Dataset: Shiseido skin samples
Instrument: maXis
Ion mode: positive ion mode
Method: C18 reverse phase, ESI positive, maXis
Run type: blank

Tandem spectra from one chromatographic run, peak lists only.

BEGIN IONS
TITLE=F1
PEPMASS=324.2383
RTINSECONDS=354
322.346 200
322.247 999
309.230 359
308.211 352
307.259 304
307.214 946
282.279 218
282.137 212
264.114 192
223.120 389
END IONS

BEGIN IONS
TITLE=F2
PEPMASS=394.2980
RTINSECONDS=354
376.229 693
375.257 736
341.250 849
300.232 585
295.220 999
190.951 628
145.040 607
141.120 747
135.114 672
95.093 628
END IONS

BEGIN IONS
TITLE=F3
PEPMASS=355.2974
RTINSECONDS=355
355.300 999
353.359 408
353.303 586
339.247 364
337.222 284
299.247 276
278.293 269
261.221 305
151.117 266
134.087 271
END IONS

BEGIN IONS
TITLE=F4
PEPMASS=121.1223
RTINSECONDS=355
121.121 999
103.110 450
85.101 83
84.959 64
79.077 202
END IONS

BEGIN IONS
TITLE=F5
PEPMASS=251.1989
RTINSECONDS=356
249.183 999
241.066 581
235.205 624
233.239 737
233.201 581
185.131 964
179.116 687
176.133 617
169.985 765
95.048 581
END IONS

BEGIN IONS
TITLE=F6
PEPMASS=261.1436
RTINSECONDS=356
256.883 497
221.128 532
220.009 507
219.127 877
219.036 583
209.109 497
194.986 725
184.098 999
140.953 451
117.080 512
END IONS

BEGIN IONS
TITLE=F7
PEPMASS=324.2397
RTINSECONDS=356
322.239 816
308.217 204
307.258 177
307.210 999
289.199 217
266.700 175
264.278 186
223.125 499
177.099 172
95.045 177
END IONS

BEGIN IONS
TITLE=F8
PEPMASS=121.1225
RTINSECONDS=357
121.123 876
103.111 999
102.970 109
79.076 360
END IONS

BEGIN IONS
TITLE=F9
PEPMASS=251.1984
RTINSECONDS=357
251.200 999
233.102 310
231.098 443
210.161 323
207.143 365
199.066 305
196.059 310
181.109 360
109.101 496
96.072 339
END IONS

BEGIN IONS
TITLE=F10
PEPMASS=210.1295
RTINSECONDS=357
210.129 999
201.206 164
195.094 131
194.095 270
193.156 184
158.048 159
155.140 143
140.040 161
137.132 254
99.078 159
END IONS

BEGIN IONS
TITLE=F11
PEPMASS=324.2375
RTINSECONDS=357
322.248 393
308.222 250
307.211 999
266.268 111
239.110 181
223.143 158
216.147 110
212.142 130
158.048 107
95.085 130
END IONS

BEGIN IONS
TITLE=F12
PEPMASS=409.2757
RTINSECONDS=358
409.276 999
381.344 186
359.792 149
359.276 179
341.248 124
295.119 111
294.210 115
244.152 264
143.048 114
118.008 139
END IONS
